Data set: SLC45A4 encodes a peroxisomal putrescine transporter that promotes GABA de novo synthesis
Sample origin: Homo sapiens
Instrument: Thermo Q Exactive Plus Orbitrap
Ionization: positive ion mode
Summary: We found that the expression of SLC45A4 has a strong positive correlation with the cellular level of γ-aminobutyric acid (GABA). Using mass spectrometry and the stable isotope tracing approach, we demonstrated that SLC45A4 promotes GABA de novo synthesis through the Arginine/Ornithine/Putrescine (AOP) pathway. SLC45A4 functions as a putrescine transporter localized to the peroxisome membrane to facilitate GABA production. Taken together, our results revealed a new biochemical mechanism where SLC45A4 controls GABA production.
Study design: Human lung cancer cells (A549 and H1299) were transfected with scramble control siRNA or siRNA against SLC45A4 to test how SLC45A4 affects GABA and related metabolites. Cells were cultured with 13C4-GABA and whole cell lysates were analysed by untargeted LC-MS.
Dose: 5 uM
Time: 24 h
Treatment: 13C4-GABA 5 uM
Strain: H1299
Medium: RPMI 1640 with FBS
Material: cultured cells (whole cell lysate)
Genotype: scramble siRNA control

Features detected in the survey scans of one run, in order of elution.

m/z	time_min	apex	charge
240.999	9.23	3.9e4	-
141.138	9.23	3.3e4	-
255.980	9.24	9.2e4	-
378.959	9.24	4.8e4	-
420.970	9.25	2.0e5	1
496.956	9.25	8.3e4	-
223.008	9.25	7.9e4	-
340.996	9.25	5.7e4	-
296.956	9.25	4.1e4	-
170.165	9.26	8.4e4	-
97.992	9.26	4.4e4	-
159.016	9.27	3.9e4	-
237.978	9.27	3.5e4	-
198.989	9.28	1.4e5	-
221.014	9.29	3.9e4	-
278.955	9.29	6.7e4	-
247.003	9.31	1.5e5	-
177.050	9.31	6.6e4	-
502.973	9.32	6.8e4	-
426.987	9.34	8.0e4	-
263.984	9.35	6.4e4	-
279.920	9.37	5.9e4	-
129.102	9.38	2.1e5	-
344.984	9.40	1.9e5	-
320.896	9.41	4.9e4	-
245.113	9.46	1.6e5	1
322.909	9.48	1.1e5	-
259.951	9.49	1.9e5	-
218.974	9.49	1.5e5	-
260.001	9.49	1.1e5	-
240.906	9.49	8.0e4	-
357.919	9.49	4.3e4	-
164.920	9.50	2.6e5	-
281.933	9.50	1.2e5	-
246.923	9.50	5.7e4	-
136.078	9.50	5.5e4	-
319.879	9.50	3.6e4	-
297.897	9.50	3.5e4	-
183.965	9.50	3.9e4	-
240.956	9.50	3.6e4	-
180.894	9.50	3.3e4	-
262.888	9.51	1.6e5	-
306.851	9.55	3.9e4	-
284.869	9.57	1.0e5	-
162.907	9.59	9.0e4	-
231.097	9.60	7.6e4	-
274.959	9.60	5.7e4	-
370.052	9.62	1.9e5	-
392.033	9.63	7.6e4	-
282.932	9.63	3.9e4	-
136.078	9.64	5.7e4	-
468.019	9.64	5.2e4	-
610.093	9.66	3.5e4	-
625.114	9.67	1.7e5	1
422.035	9.67	5.5e4	-
674.033	9.67	5.5e4	-
652.052	9.68	1.5e5	1
204.086	9.68	2.1e5	-
668.016	9.69	5.9e4	-
138.055	9.69	5.2e4	-
646.034	9.70	7.5e4	-
338.341	9.70	5.7e4	-
186.076	9.70	4.9e4	-
188.128	9.70	4.5e4	-
205.081	9.71	6.7e4	-
136.078	9.74	6.5e4	-
339.069	9.74	6.6e4	-
350.217	9.74	4.8e4	-
200.128	9.75	6.0e4	-
686.097	9.76	2.6e5	1
436.341	9.76	1.0e5	1
478.323	9.76	6.2e4	-
708.079	9.77	9.4e4	1
96.045	9.77	5.7e4	-
351.535	9.77	4.8e4	-
332.561	9.78	6.2e4	-
280.175	9.78	5.1e4	-
702.062	9.78	4.3e4	-
178.058	9.78	4.1e4	-
110.060	9.78	3.5e4	-
784.064	9.79	6.8e4	-
110.071	9.79	6.5e4	-
175.119	9.79	4.5e4	-
164.056	9.79	4.0e4	-
170.117	9.79	5.4e4	-
335.073	9.81	1.1e5	-
357.055	9.81	3.3e4	-
389.214	9.83	4.2e4	-
239.665	9.83	3.5e4	-
191.066	9.83	1.6e5	-
273.253	9.84	4.0e4	-
350.155	9.88	1.3e5	-
166.086	9.88	5.0e4	-
349.061	9.89	8.0e4	-
347.024	9.89	6.7e4	-
371.043	9.89	3.3e4	-
447.029	9.89	3.3e4	-
157.049	9.90	3.4e4	-
327.079	9.91	2.3e5	1
325.042	9.91	1.9e5	-
369.006	9.91	4.3e4	-
172.096	9.93	5.9e4	-
111.055	9.93	7.4e4	-
337.040	9.93	3.3e4	-
189.073	9.94	3.5e4	-
315.058	9.95	8.8e4	-
234.025	9.95	7.0e4	-
615.154	9.95	4.0e4	-
237.996	9.97	3.7e4	-
216.014	9.98	3.8e4	-
584.088	9.99	2.1e5	1
589.044	9.99	1.2e5	-
422.035	9.99	1.1e5	-
405.009	9.99	8.6e4	-
611.026	9.99	5.8e4	-
112.051	9.99	4.2e4	-
489.114	10.02	4.5e4	-
259.154	10.05	3.5e4	-
203.091	10.13	3.5e4	-
133.086	10.16	3.7e4	-
107.967	10.18	5.1e4	-
337.104	10.20	3.6e4	-
184.889	10.21	4.5e4	-
265.955	10.22	5.4e4	-
104.993	10.23	2.2e5	-
186.995	10.23	1.0e5	-
226.987	10.23	3.8e4	-
144.927	10.25	7.9e4	-
502.973	10.25	3.9e4	-
168.946	10.26	9.8e4	-
302.973	10.27	1.5e5	-
378.960	10.27	4.1e4	-
234.917	10.27	4.7e4	-
108.056	10.28	4.9e4	-
278.994	10.29	3.3e4	-
286.942	10.31	5.9e4	-
306.093	10.40	3.4e4	-
472.000	10.41	7.1e4	-
170.057	10.43	1.6e5	-
223.074	10.43	6.9e4	-
450.018	10.45	2.0e5	-
382.939	10.47	3.7e4	-
333.152	10.49	3.6e4	-
398.904	10.49	3.4e4	-
263.087	10.49	6.7e4	-
262.897	10.49	6.2e4	-
324.058	10.53	7.7e4	-
249.071	10.57	8.2e4	-
112.051	10.59	5.6e4	-
237.978	10.61	1.6e5	-
203.150	10.64	9.6e4	-
364.064	10.65	7.7e4	-
178.024	10.67	3.3e4	-
136.078	10.67	3.8e4	-
156.042	10.68	1.7e5	-
130.159	10.73	1.7e5	-
316.960	10.76	1.2e5	-
379.916	10.79	3.4e4	-
422.035	10.80	1.3e5	-
136.078	10.80	3.9e4	-
426.991	10.81	6.4e4	-
240.924	10.82	2.3e5	-
373.911	10.82	1.2e5	-
380.857	10.82	7.5e4	-
430.861	10.84	7.1e4	-
594.785	10.84	3.3e4	-
452.844	10.88	1.1e5	-
474.826	10.88	7.9e4	-
332.884	10.88	4.8e4	-
572.803	10.88	4.0e4	-
360.883	10.92	9.1e4	-
376.848	10.94	1.1e5	-
395.893	10.94	7.3e4	-
300.891	10.98	8.6e4	-
291.129	10.98	5.9e4	-
496.808	10.98	5.0e4	-
118.065	10.98	3.3e4	-
373.175	10.98	4.2e4	-
158.922	10.99	7.3e4	-
275.934	11.00	1.8e5	-
354.866	11.01	1.4e5	-
260.010	11.01	3.5e4	-
279.005	11.02	1.1e5	-
286.248	11.04	3.6e4	-
297.916	11.06	2.3e5	-
444.379	11.06	1.2e5	-
278.880	11.06	5.2e4	-
195.968	11.09	3.2e4	-
603.022	11.13	6.5e4	-
449.336	11.13	5.7e4	-
405.009	11.13	4.8e4	-
598.067	11.14	1.3e5	1
304.066	11.15	6.1e4	-
401.050	11.15	4.4e4	-
367.134	11.16	1.6e5	-
149.128	11.16	5.4e4	-
380.129	11.16	3.3e4	-
399.144	11.16	1.7e5	-
458.000	11.16	4.9e4	-
360.032	11.16	4.1e4	-
